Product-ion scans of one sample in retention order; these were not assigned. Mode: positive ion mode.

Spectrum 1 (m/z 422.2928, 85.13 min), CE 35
```text
169.1086 = 1000
201.0335 = 525
263.0062 = 375
267.1904 = 445
305.3733 = 536
330.2533 = 305
350.2285 = 243
354.8140 = 820
404.1331 = 793
405.2372 = 339
```

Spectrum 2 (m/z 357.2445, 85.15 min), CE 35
```text
185.9800 = 45
235.1975 = 39
247.0704 = 57
251.1630 = 131
265.0581 = 60
299.3126 = 41
307.8167 = 84
310.0245 = 41
322.9738 = 48
341.3110 = 1000
```

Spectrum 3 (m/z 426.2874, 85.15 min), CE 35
```text
216.9676 = 231
259.7242 = 770
280.0182 = 193
281.1598 = 182
353.7399 = 350
361.3544 = 192
381.2250 = 102
408.2208 = 1000
409.4552 = 375
417.7206 = 568
```

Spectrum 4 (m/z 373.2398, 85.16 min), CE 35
```text
142.9691 = 217
269.3082 = 113
313.2695 = 97
331.3153 = 117
337.2314 = 337
355.1208 = 1000
```

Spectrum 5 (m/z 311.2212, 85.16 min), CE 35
```text
194.9857 = 38
235.2018 = 99
239.1313 = 46
251.2658 = 45
253.1881 = 27
265.0242 = 66
268.7671 = 31
275.2244 = 84
293.2569 = 1000
294.2440 = 34
```

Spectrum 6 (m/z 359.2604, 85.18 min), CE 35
```text
190.9981 = 32
247.1824 = 70
251.2610 = 141
335.8575 = 20
341.3274 = 1000
```

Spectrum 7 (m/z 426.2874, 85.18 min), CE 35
```text
226.2812 = 68
266.1611 = 85
343.3207 = 126
368.3143 = 293
382.1610 = 133
385.2343 = 131
389.9260 = 82
393.0659 = 145
397.2180 = 119
408.3171 = 1000
```

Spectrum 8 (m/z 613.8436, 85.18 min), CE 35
```text
267.3533 = 231
305.5505 = 197
370.7658 = 170
397.5328 = 1000
551.5590 = 199
596.5573 = 99
```

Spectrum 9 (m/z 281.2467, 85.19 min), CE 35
```text
99.0404 = 95
112.9361 = 76
155.1432 = 81
163.1594 = 66
197.0178 = 93
235.1178 = 217
245.2173 = 411
249.8089 = 75
262.2705 = 83
263.2791 = 1000
```

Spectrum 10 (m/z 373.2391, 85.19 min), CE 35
```text
161.1612 = 88
173.1505 = 111
197.1412 = 81
279.1921 = 261
281.1280 = 119
317.1777 = 95
332.1376 = 130
337.3989 = 178
355.1344 = 1000
356.3985 = 176
```

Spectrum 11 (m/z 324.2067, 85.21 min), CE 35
```text
212.0262 = 24
268.2053 = 1000
```

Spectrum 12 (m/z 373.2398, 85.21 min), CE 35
```text
160.8906 = 157
195.0479 = 103
211.1488 = 94
231.0638 = 148
261.0630 = 262
269.1869 = 119
279.2929 = 198
281.2850 = 298
355.2357 = 1000
362.8880 = 71
```

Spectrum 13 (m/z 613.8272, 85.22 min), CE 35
```text
155.9776 = 439
402.4385 = 342
470.5179 = 272
523.2974 = 647
536.9771 = 273
557.5555 = 461
565.9231 = 296
577.5691 = 474
594.9322 = 843
596.1578 = 1000
```

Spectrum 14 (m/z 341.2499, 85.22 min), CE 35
```text
135.1037 = 30
136.0827 = 26
143.8464 = 36
248.0416 = 45
252.2292 = 51
293.0131 = 129
306.2790 = 58
311.2995 = 81
324.3218 = 1000
325.3458 = 50
```

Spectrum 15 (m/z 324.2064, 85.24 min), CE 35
```text
212.1248 = 26
268.1456 = 1000
```

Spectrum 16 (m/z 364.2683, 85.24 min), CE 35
```text
120.7365 = 375
193.2928 = 718
226.6323 = 154
273.3502 = 172
280.2843 = 462
318.5817 = 189
329.1140 = 241
333.3164 = 169
335.5886 = 1000
346.4980 = 539
```

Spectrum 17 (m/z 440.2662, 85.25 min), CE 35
```text
133.0171 = 170
146.9894 = 344
259.2619 = 579
319.2667 = 199
327.3266 = 307
329.8448 = 142
343.7198 = 340
353.1022 = 263
422.1993 = 1000
423.2571 = 136
```

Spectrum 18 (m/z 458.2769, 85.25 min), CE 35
```text
140.9959 = 417
187.1507 = 341
376.0648 = 298
381.2353 = 241
399.4730 = 314
405.0336 = 338
417.0418 = 229
422.2983 = 499
440.2054 = 953
441.1302 = 1000
```

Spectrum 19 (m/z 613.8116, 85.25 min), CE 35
```text
251.2301 = 866
346.3776 = 572
373.4034 = 199
417.0547 = 360
486.4605 = 392
491.3527 = 575
514.4858 = 939
577.7273 = 541
595.9268 = 1000
```

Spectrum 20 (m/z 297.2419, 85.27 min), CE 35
```text
169.0955 = 45
183.0063 = 68
195.2187 = 26
197.0912 = 64
211.1407 = 29
221.1365 = 41
239.2111 = 142
251.2028 = 25
255.2710 = 27
279.2365 = 1000
```

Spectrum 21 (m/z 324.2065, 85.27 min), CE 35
```text
212.0981 = 27
268.1211 = 1000
```

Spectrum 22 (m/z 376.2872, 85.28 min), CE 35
```text
197.1040 = 53
207.0510 = 58
223.0226 = 58
312.2272 = 193
323.7472 = 88
327.1209 = 223
335.3510 = 94
341.2994 = 1000
358.3100 = 532
359.0921 = 668
```

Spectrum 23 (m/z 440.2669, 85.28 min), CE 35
```text
245.0620 = 713
259.0121 = 273
269.1855 = 303
334.6545 = 558
349.7805 = 243
391.0453 = 278
402.8584 = 257
404.7420 = 312
421.4222 = 327
422.3916 = 1000
```

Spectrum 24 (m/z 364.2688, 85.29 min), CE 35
```text
147.0982 = 94
242.7727 = 139
328.8661 = 800
344.1226 = 251
347.2459 = 1000
```

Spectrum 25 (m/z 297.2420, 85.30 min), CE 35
```text
123.0771 = 30
182.9056 = 40
197.0823 = 44
213.2251 = 28
219.1430 = 34
237.2263 = 53
239.1870 = 119
251.2902 = 60
261.1998 = 35
279.1875 = 1000
```

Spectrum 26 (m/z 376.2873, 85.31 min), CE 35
```text
188.2212 = 61
249.2509 = 59
271.0954 = 54
323.2581 = 48
326.8371 = 186
341.2297 = 1000
341.8647 = 79
358.3830 = 279
359.1174 = 893
368.1243 = 114
```

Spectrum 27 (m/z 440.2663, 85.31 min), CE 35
```text
155.1211 = 358
163.0634 = 712
190.9762 = 884
316.9838 = 223
356.7495 = 651
387.1131 = 505
405.1087 = 1000
406.3417 = 477
422.1294 = 394
```

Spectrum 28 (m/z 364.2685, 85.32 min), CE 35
```text
128.9479 = 201
155.0288 = 274
167.9035 = 169
241.1518 = 702
274.7586 = 201
294.9509 = 389
328.9750 = 325
344.0517 = 653
346.1809 = 1000
347.4090 = 777
```

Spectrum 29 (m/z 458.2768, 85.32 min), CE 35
```text
223.8339 = 264
335.1525 = 1000
370.2501 = 889
378.0547 = 440
422.3632 = 920
423.1388 = 278
443.2979 = 477
```

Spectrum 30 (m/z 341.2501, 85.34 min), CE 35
```text
120.9919 = 25
135.0471 = 27
147.1593 = 22
231.0127 = 27
299.1898 = 20
305.3662 = 30
323.2802 = 1000
```

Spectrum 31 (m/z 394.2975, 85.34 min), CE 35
```text
199.1936 = 137
243.0706 = 110
258.8694 = 184
271.1982 = 219
289.2639 = 126
313.0810 = 89
341.3236 = 1000
359.9037 = 114
376.2343 = 384
377.1587 = 83
```

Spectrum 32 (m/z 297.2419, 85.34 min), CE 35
```text
183.1009 = 48
197.1517 = 86
211.0161 = 33
221.2276 = 40
225.1161 = 27
237.2514 = 43
239.1530 = 99
243.2184 = 45
261.3018 = 38
279.2157 = 1000
```

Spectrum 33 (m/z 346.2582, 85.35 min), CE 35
```text
146.9879 = 154
177.0284 = 161
197.1203 = 194
251.2653 = 267
269.1232 = 146
279.3221 = 459
293.1543 = 164
310.0910 = 144
328.2732 = 1000
329.1595 = 312
```

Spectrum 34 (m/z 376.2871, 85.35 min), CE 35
```text
168.9082 = 54
251.1764 = 64
259.3239 = 55
309.2196 = 57
326.8068 = 97
341.3130 = 1000
344.9897 = 93
357.6727 = 85
358.8795 = 610
360.4331 = 57
```

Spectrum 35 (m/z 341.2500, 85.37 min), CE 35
```text
135.0799 = 28
217.0504 = 25
231.0658 = 51
245.2643 = 22
247.2446 = 61
305.1605 = 53
323.2809 = 1000
```

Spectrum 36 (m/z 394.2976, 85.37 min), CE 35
```text
236.0437 = 131
254.2117 = 92
297.0440 = 86
320.1950 = 137
323.3782 = 230
329.1350 = 153
341.3974 = 1000
345.2185 = 341
353.1073 = 164
377.3427 = 159
```

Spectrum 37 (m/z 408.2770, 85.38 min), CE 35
```text
161.1386 = 203
265.1984 = 215
323.2247 = 533
336.2219 = 179
341.3762 = 732
355.3561 = 257
362.2247 = 400
373.0742 = 389
390.0560 = 1000
390.7871 = 592
```

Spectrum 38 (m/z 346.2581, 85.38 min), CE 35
```text
149.1207 = 328
183.0736 = 339
193.0792 = 423
195.1876 = 281
209.1179 = 354
225.0073 = 397
293.3558 = 1000
311.1943 = 550
328.1483 = 905
329.0943 = 341
```

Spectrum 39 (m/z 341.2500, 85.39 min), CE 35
```text
247.2786 = 36
294.3673 = 21
307.3534 = 76
325.2400 = 1000
326.0549 = 24
```

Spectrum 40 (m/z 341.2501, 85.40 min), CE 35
```text
109.0605 = 28
134.9379 = 33
197.1153 = 26
231.2322 = 27
247.1342 = 70
305.2120 = 36
323.3195 = 1000
```

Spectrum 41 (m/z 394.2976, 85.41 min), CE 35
```text
116.0255 = 55
125.0430 = 88
295.0492 = 89
334.2430 = 42
341.3866 = 1000
353.2177 = 210
359.2919 = 85
362.9390 = 90
376.1902 = 527
387.7389 = 204
```

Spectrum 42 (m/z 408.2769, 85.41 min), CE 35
```text
199.0547 = 113
232.2122 = 102
257.2571 = 188
323.1534 = 188
341.3214 = 766
367.1377 = 171
373.3800 = 150
390.2631 = 1000
391.0972 = 609
397.0128 = 147
```

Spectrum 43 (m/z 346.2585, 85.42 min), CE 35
```text
189.1198 = 263
232.8173 = 287
269.2654 = 319
278.9902 = 896
293.1566 = 375
305.2372 = 356
311.2519 = 529
328.2588 = 1000
329.1333 = 835
337.2747 = 460
```

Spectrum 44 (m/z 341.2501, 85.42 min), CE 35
```text
307.1557 = 70
325.2471 = 1000
```

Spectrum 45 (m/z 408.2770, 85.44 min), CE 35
```text
145.0212 = 93
161.2036 = 104
232.7951 = 133
341.3618 = 1000
359.3615 = 265
372.7582 = 230
373.3624 = 160
377.2811 = 245
390.4381 = 814
391.3351 = 92
```

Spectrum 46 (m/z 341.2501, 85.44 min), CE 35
```text
130.8687 = 20
273.2213 = 22
300.7970 = 34
302.1112 = 26
307.3070 = 68
325.3192 = 1000
```

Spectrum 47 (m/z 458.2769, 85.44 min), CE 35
```text
175.1077 = 226
288.0890 = 393
355.0945 = 328
370.2407 = 367
399.9981 = 251
409.2116 = 552
422.3201 = 377
437.8632 = 667
440.1461 = 1000
441.2652 = 829
```

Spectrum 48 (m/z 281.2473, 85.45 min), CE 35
```text
92.9426 = 80
133.0968 = 96
151.1886 = 102
153.1919 = 78
183.1156 = 153
235.2084 = 148
239.2017 = 120
239.9502 = 66
245.2690 = 1000
263.2603 = 820
```

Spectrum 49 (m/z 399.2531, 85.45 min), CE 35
```text
225.1733 = 104
253.9723 = 83
254.9403 = 156
267.3298 = 93
269.0924 = 300
271.1876 = 99
283.0565 = 153
343.1570 = 108
354.8123 = 81
381.4057 = 1000
```

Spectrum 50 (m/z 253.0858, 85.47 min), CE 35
```text
108.9340 = 108
129.0623 = 96
151.0170 = 1000
175.1129 = 126
197.1909 = 108
211.2663 = 89
223.2092 = 151
225.1258 = 487
235.0529 = 620
238.1102 = 233
```

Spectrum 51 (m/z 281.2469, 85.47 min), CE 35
```text
110.9788 = 118
112.8945 = 67
149.1318 = 112
182.9471 = 132
193.1809 = 70
223.0645 = 85
249.1783 = 69
263.1221 = 1000
264.1443 = 64
272.2823 = 82
```

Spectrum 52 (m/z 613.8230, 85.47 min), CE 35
```text
274.0839 = 162
294.9105 = 319
397.3196 = 149
417.0752 = 410
523.7765 = 169
535.5720 = 175
551.1480 = 227
595.8740 = 1000
596.6395 = 555
597.4799 = 197
```

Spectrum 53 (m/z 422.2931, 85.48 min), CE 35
```text
254.0594 = 254
265.1896 = 677
281.2704 = 254
329.0575 = 361
339.1792 = 248
344.0811 = 277
345.4247 = 508
355.3369 = 897
404.3611 = 1000
404.9818 = 608
```

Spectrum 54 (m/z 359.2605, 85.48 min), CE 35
```text
151.0811 = 119
179.0578 = 99
182.9146 = 68
218.9388 = 97
275.2260 = 173
310.8582 = 70
325.1361 = 82
328.8918 = 105
342.2848 = 1000
343.0442 = 91
```

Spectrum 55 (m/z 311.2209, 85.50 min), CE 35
```text
169.0202 = 32
241.1447 = 29
253.2277 = 61
267.1616 = 31
275.0644 = 114
290.9118 = 22
293.2447 = 1000
```

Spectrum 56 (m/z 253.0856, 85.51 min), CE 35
```text
76.9082 = 76
123.0049 = 78
151.0034 = 366
170.9866 = 101
180.0173 = 64
195.2192 = 188
197.1722 = 77
211.1884 = 93
217.1801 = 117
235.1283 = 1000
```

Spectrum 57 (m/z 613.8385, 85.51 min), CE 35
```text
361.3329 = 830
368.9973 = 148
447.6943 = 202
577.8807 = 248
595.7267 = 1000
596.3637 = 221
```

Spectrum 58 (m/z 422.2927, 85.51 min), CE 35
```text
265.1983 = 544
276.9835 = 228
281.1756 = 210
301.8046 = 500
311.2561 = 234
327.9576 = 522
337.4145 = 686
372.9599 = 1000
381.0229 = 209
404.1183 = 910
```

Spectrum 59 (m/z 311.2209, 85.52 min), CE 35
```text
117.0490 = 24
144.9937 = 27
149.0049 = 35
168.9776 = 35
177.0961 = 33
215.1974 = 27
241.2031 = 20
269.2375 = 62
295.1157 = 1000
304.2245 = 121
```

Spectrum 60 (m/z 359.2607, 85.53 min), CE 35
```text
188.9063 = 27
247.2831 = 28
251.1457 = 270
265.3181 = 146
291.1452 = 28
310.1764 = 24
323.3660 = 42
325.0834 = 29
341.3348 = 1000
342.2140 = 33
```

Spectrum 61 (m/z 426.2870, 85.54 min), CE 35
```text
281.2650 = 185
311.9684 = 122
338.8099 = 144
348.0757 = 103
368.2176 = 133
382.1596 = 76
384.4743 = 172
398.4184 = 187
408.3443 = 1000
411.3334 = 112
```

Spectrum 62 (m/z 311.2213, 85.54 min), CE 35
```text
197.0425 = 27
211.1566 = 66
213.1139 = 21
241.1271 = 22
253.2739 = 110
265.1066 = 31
275.1847 = 171
283.2174 = 44
293.1719 = 1000
```

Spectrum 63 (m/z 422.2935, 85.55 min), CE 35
```text
265.2502 = 594
279.3129 = 272
285.2914 = 251
301.1295 = 293
327.2753 = 291
355.3483 = 782
357.1244 = 290
373.0625 = 1000
403.8252 = 524
405.4732 = 532
```

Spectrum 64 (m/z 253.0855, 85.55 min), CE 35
```text
135.0551 = 129
136.9844 = 124
147.1311 = 233
150.9787 = 495
192.8615 = 122
195.1294 = 149
197.1171 = 124
217.2233 = 321
225.2130 = 375
235.2131 = 1000
```

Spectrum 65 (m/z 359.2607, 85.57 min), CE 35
```text
247.0441 = 28
251.2529 = 138
265.2326 = 134
317.6893 = 23
323.2603 = 72
332.3256 = 23
341.3254 = 1000
```

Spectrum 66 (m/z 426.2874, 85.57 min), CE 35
```text
266.0197 = 68
332.2728 = 36
352.0933 = 42
357.1974 = 46
385.0271 = 38
391.1489 = 41
396.1448 = 47
408.1203 = 1000
409.3459 = 103
411.2286 = 49
```

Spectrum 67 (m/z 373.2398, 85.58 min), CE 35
```text
135.0108 = 75
172.8968 = 151
200.2300 = 44
265.2896 = 288
287.2297 = 99
317.1448 = 62
328.8773 = 46
355.2270 = 1000
356.0572 = 128
364.7928 = 122
```

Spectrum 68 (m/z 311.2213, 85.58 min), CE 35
```text
182.9315 = 29
196.9841 = 20
199.1204 = 24
211.2155 = 59
253.0979 = 81
265.3060 = 26
275.2495 = 122
283.1627 = 44
293.1830 = 1000
```

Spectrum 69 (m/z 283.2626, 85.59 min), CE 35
```text
95.1059 = 96
100.9124 = 69
135.0479 = 61
149.0093 = 192
165.0596 = 62
219.0094 = 82
225.0240 = 227
239.2268 = 118
255.2748 = 76
265.1362 = 1000
```

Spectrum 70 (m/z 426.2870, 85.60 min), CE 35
```text
195.2512 = 185
314.2498 = 359
316.1848 = 90
366.3026 = 87
380.1664 = 110
390.8315 = 92
403.2028 = 262
408.1348 = 1000
409.2450 = 142
411.0296 = 219
```

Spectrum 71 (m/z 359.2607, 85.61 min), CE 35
```text
170.9114 = 25
187.1584 = 38
197.0278 = 23
211.1354 = 20
237.0839 = 21
247.2599 = 49
265.1535 = 91
274.2211 = 23
323.3761 = 33
341.3693 = 1000
```

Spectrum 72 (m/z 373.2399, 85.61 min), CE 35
```text
158.9576 = 204
169.1304 = 190
210.9855 = 58
273.1265 = 115
279.1604 = 205
295.2691 = 157
309.2943 = 200
333.0059 = 95
355.3418 = 1000
355.9694 = 204
```

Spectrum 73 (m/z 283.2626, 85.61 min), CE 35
```text
109.0530 = 139
110.9017 = 45
135.0701 = 101
149.1106 = 99
162.9854 = 60
169.0946 = 50
207.2554 = 56
241.1141 = 65
247.2759 = 329
265.2496 = 1000
```

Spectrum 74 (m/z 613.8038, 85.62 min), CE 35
```text
234.8090 = 96
262.7151 = 242
283.9185 = 272
417.4407 = 248
438.8519 = 493
577.3780 = 286
585.3386 = 755
594.8834 = 210
596.4068 = 1000
```

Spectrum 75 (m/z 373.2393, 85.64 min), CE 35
```text
149.1723 = 52
198.0434 = 67
213.0974 = 58
215.0945 = 187
272.8142 = 48
331.1479 = 94
337.9593 = 106
355.2257 = 1000
356.3582 = 108
364.8576 = 141
```

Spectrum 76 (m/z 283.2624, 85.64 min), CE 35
```text
101.0162 = 79
132.8253 = 39
135.0180 = 62
165.1186 = 59
177.1365 = 85
197.1816 = 39
225.0269 = 161
241.2299 = 41
247.2648 = 299
265.2676 = 1000
```

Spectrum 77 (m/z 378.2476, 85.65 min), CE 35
```text
112.9744 = 341
145.1598 = 231
151.0675 = 238
178.9658 = 246
199.1412 = 668
329.2591 = 1000
332.0886 = 334
343.2754 = 537
350.0306 = 307
361.2018 = 959
```

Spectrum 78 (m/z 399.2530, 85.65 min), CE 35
```text
255.0284 = 353
269.2437 = 604
271.2518 = 751
275.1875 = 374
287.2200 = 292
297.1541 = 1000
313.1359 = 542
325.3052 = 502
339.2856 = 266
353.3274 = 769
```

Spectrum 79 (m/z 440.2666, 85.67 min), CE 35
```text
155.0588 = 124
175.1987 = 144
176.8951 = 136
189.1933 = 214
241.1553 = 144
285.1337 = 169
329.3667 = 107
381.9011 = 170
405.0147 = 334
422.1017 = 1000
```

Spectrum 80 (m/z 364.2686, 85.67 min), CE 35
```text
125.0663 = 379
129.0895 = 154
204.8878 = 191
259.2971 = 243
301.3102 = 270
322.0928 = 157
326.8626 = 209
329.1426 = 214
346.2426 = 1000
347.0619 = 294
```

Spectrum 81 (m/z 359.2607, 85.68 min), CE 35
```text
177.1097 = 80
209.1795 = 77
251.2840 = 136
252.2120 = 153
252.9580 = 76
310.9380 = 118
324.2910 = 71
329.0625 = 195
342.1648 = 1000
343.1089 = 77
```

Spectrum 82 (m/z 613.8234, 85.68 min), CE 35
```text
177.0575 = 291
268.1338 = 305
305.1820 = 584
389.4343 = 961
441.4736 = 1000
568.6954 = 755
569.7885 = 563
578.4628 = 444
594.9757 = 369
596.2592 = 702
```

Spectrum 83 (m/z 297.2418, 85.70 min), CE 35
```text
173.0692 = 25
194.9082 = 30
196.8705 = 70
221.2392 = 29
225.0242 = 32
227.2778 = 38
233.0719 = 48
237.2377 = 57
239.1525 = 182
279.2862 = 1000
```

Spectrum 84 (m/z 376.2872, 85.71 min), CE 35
```text
211.0962 = 94
235.0012 = 114
236.9313 = 112
239.1450 = 99
308.8978 = 100
327.1566 = 134
341.3232 = 1000
346.2085 = 325
358.1085 = 468
359.1029 = 655
```

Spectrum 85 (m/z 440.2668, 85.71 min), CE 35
```text
142.9592 = 132
158.9923 = 128
311.3685 = 193
346.0724 = 220
353.2792 = 769
382.2894 = 172
387.1958 = 137
389.7689 = 132
405.3712 = 202
422.2451 = 1000
```

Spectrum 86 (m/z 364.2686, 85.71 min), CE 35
```text
133.0461 = 141
166.0025 = 139
210.1806 = 206
294.2316 = 225
320.9439 = 178
326.6732 = 172
336.1716 = 196
346.3366 = 1000
347.0147 = 936
356.0618 = 346
```

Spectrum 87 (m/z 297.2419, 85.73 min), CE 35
```text
153.0132 = 27
197.0347 = 69
211.1356 = 28
225.1339 = 38
239.2393 = 138
251.1885 = 36
255.3130 = 22
257.1283 = 28
261.1880 = 32
279.1469 = 1000
```

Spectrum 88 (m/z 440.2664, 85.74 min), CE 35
```text
130.9025 = 287
150.8968 = 248
277.2910 = 338
339.2873 = 588
345.1180 = 396
353.4085 = 538
356.9500 = 214
387.6538 = 516
405.0971 = 501
422.2732 = 1000
```

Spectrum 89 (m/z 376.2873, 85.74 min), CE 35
```text
151.1889 = 70
280.1748 = 56
295.9162 = 54
300.2475 = 72
310.8531 = 145
327.0115 = 109
341.3255 = 1000
347.8315 = 68
358.3300 = 503
359.1528 = 231
```

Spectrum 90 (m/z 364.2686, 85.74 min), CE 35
```text
137.1776 = 524
235.1138 = 850
260.9705 = 398
275.1488 = 972
291.6913 = 494
320.2335 = 632
323.3027 = 457
329.1638 = 807
346.4144 = 1000
347.2107 = 688
```

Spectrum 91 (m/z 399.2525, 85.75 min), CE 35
```text
157.1955 = 87
164.0310 = 73
198.1736 = 157
227.1455 = 193
240.2419 = 173
268.1262 = 78
283.2305 = 431
285.2461 = 95
311.2517 = 210
381.3958 = 1000
```

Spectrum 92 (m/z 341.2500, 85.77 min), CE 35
```text
120.9265 = 21
135.0460 = 30
173.0589 = 22
183.0258 = 21
247.2309 = 75
305.2123 = 33
323.2737 = 1000
```

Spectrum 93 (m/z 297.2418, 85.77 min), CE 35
```text
182.9967 = 41
197.0163 = 45
211.0826 = 50
221.2249 = 44
225.1370 = 28
237.2981 = 36
239.1513 = 130
243.1935 = 30
255.1986 = 28
279.1379 = 1000
```

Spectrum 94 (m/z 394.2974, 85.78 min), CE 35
```text
181.1113 = 87
217.1623 = 73
227.1788 = 79
264.1234 = 182
271.0139 = 244
323.3386 = 279
341.2845 = 1000
345.4260 = 167
375.9905 = 306
377.3849 = 257
```

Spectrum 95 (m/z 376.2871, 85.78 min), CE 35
```text
155.1259 = 35
221.2266 = 36
240.8169 = 51
247.0876 = 33
299.0491 = 66
305.0606 = 55
319.9202 = 44
327.1142 = 65
341.3232 = 1000
359.2617 = 268
```

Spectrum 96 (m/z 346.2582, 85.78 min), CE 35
```text
211.2298 = 198
239.1556 = 261
251.2046 = 185
275.2306 = 365
279.2666 = 459
293.2242 = 647
310.0889 = 305
310.7328 = 229
328.1766 = 1000
329.2728 = 443
```

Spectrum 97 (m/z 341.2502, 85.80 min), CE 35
```text
121.0329 = 25
135.0843 = 30
245.0719 = 45
247.1998 = 98
313.2784 = 34
323.2795 = 1000
```

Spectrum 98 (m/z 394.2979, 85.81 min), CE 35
```text
185.1797 = 125
195.9998 = 435
209.2610 = 248
327.3058 = 249
341.2731 = 1000
351.2885 = 95
360.8669 = 435
363.1429 = 212
376.2606 = 509
377.2071 = 124
```

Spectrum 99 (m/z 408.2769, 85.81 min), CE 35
```text
239.2826 = 141
265.1452 = 340
271.2682 = 326
273.1960 = 185
277.2250 = 238
296.9031 = 248
341.2873 = 942
355.2200 = 282
390.1673 = 1000
391.1615 = 736
```

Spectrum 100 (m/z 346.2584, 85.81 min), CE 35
```text
226.9579 = 155
236.9628 = 129
250.9846 = 326
275.2539 = 387
279.3040 = 506
287.1630 = 149
293.2686 = 368
296.7366 = 170
311.1569 = 161
328.3262 = 1000
```

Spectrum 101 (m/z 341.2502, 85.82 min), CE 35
```text
108.8862 = 37
144.8719 = 22
294.0856 = 61
297.2082 = 34
307.0730 = 64
325.2977 = 1000
```

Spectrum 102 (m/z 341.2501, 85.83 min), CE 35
```text
120.9611 = 36
229.0804 = 20
246.9723 = 30
295.1956 = 29
299.2143 = 26
305.2028 = 28
323.2672 = 1000
```

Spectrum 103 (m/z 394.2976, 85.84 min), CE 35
```text
199.1837 = 323
235.9239 = 263
269.3321 = 330
345.3033 = 290
353.3572 = 319
358.3878 = 658
363.4100 = 304
376.1928 = 705
377.1768 = 1000
384.7831 = 493
```

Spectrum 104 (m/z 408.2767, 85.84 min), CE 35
```text
139.1347 = 150
265.2663 = 128
273.3106 = 296
280.2189 = 169
281.1503 = 148
283.2417 = 119
323.1170 = 135
341.2466 = 639
363.9635 = 128
390.3555 = 1000
```

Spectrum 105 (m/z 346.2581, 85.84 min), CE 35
```text
152.9896 = 229
183.0396 = 154
211.1670 = 269
253.1293 = 365
275.2934 = 726
279.3239 = 520
281.1130 = 197
311.1743 = 224
328.2243 = 1000
329.2363 = 289
```

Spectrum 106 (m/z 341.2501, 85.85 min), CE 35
```text
123.1359 = 27
189.2416 = 21
247.1616 = 60
273.0861 = 33
307.1525 = 44
325.3270 = 1000
```

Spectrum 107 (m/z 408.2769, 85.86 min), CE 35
```text
215.1193 = 364
225.2437 = 237
242.1951 = 235
265.2233 = 325
319.1031 = 286
322.9130 = 158
341.2897 = 1000
359.3414 = 316
372.6642 = 353
391.1846 = 792
```

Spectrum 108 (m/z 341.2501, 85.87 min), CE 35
```text
210.9401 = 21
247.1469 = 21
294.1086 = 29
307.2889 = 101
325.2059 = 1000
```

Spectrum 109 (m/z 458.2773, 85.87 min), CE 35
```text
154.9633 = 121
311.2266 = 331
367.1071 = 261
369.9479 = 207
376.2196 = 82
409.0613 = 320
417.4078 = 132
423.3868 = 368
440.2921 = 1000
440.9665 = 124
```

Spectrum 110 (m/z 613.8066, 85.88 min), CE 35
```text
284.2671 = 119
375.2425 = 114
378.4160 = 104
471.7370 = 146
490.0452 = 101
526.0577 = 104
551.9372 = 348
559.7496 = 134
594.5160 = 208
595.5175 = 1000
```

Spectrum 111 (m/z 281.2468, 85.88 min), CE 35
```text
149.1158 = 78
163.1517 = 77
169.0091 = 85
175.1706 = 102
183.1661 = 93
204.9020 = 81
211.0894 = 104
239.2365 = 206
245.2283 = 858
263.2090 = 1000
```

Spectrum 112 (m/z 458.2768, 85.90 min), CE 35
```text
285.1621 = 198
303.2704 = 196
323.3510 = 224
330.3096 = 212
356.3451 = 228
398.4307 = 186
439.0053 = 203
439.8465 = 1000
440.7493 = 225
451.9200 = 316
```

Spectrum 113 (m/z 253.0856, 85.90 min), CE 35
```text
131.1600 = 151
151.0452 = 865
152.0317 = 142
169.1868 = 139
175.1420 = 207
177.1588 = 141
211.0282 = 127
217.1799 = 421
225.2327 = 282
235.2738 = 1000
```

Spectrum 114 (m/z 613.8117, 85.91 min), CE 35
```text
243.0025 = 197
267.2836 = 147
415.4235 = 153
497.4421 = 233
527.4479 = 369
564.0588 = 451
577.7811 = 161
595.5016 = 1000
596.4533 = 472
604.1915 = 209
```

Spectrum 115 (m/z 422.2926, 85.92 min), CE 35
```text
153.1229 = 258
171.2058 = 1000
217.0776 = 220
337.3553 = 158
344.2117 = 510
354.9423 = 379
368.8819 = 455
372.8371 = 239
404.2693 = 917
405.0300 = 363
```

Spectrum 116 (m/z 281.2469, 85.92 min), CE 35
```text
121.0423 = 80
135.0114 = 112
150.9646 = 74
199.2265 = 108
222.9903 = 126
239.2828 = 150
245.2581 = 679
250.1110 = 93
253.0787 = 91
263.2045 = 1000
```

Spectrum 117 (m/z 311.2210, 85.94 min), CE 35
```text
163.0267 = 50
197.2063 = 44
211.2097 = 32
212.9478 = 22
226.8776 = 33
251.2325 = 46
252.9832 = 84
265.2038 = 46
283.1165 = 34
293.1458 = 1000
```

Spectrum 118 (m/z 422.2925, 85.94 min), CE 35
```text
261.1357 = 403
265.2661 = 755
273.1502 = 259
355.7235 = 548
369.2131 = 608
373.0292 = 285
386.9159 = 647
391.1898 = 861
404.3309 = 1000
405.2720 = 406
```

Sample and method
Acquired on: LTQ-FT (Thermo Fisher Scientific)
This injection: a blank or control run
Title: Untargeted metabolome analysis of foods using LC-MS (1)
